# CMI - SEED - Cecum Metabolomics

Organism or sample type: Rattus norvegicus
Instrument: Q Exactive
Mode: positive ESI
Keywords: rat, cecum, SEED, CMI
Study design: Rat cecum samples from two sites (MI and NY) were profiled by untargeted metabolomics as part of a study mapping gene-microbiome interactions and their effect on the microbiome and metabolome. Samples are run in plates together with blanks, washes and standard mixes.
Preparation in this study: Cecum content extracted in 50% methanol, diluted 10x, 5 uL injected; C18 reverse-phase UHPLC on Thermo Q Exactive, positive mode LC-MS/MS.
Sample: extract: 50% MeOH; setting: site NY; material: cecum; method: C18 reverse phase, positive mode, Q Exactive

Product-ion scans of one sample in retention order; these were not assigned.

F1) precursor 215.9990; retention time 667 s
STRONG (25-100%): 173.9884, 87.9769 | WEAK (0-25%): 53.0593

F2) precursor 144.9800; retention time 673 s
STRONG (25-100%): 121.9660 | WEAK (0-25%): 103.9555, 62.9294

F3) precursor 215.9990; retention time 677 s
STRONG (25-100%): 173.9886, 87.9769 | WEAK (0-25%): 161.0539, 56.0469

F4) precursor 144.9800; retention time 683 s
STRONG (25-100%): 121.9660 | WEAK (0-25%): 144.9822, 103.9555, 62.9294

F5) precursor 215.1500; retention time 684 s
STRONG (25-100%): 173.9884, 87.9770 | WEAK (0-25%): 55.9878

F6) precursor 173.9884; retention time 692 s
STRONG (25-100%): 132.0800, 50.9848, 50.9777

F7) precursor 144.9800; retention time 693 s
STRONG (25-100%): 121.9660 | WEAK (0-25%): 103.9554, 62.9294

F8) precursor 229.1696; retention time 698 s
STRONG (25-100%): 229.1695 | WEAK (0-25%): 53.9077, 53.0047

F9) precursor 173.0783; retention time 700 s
STRONG (25-100%): 173.1068, 173.0784, 172.1119 | WEAK (0-25%): 172.0878

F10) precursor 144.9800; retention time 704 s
STRONG (25-100%): 121.9660 | WEAK (0-25%): 103.9555, 62.9294
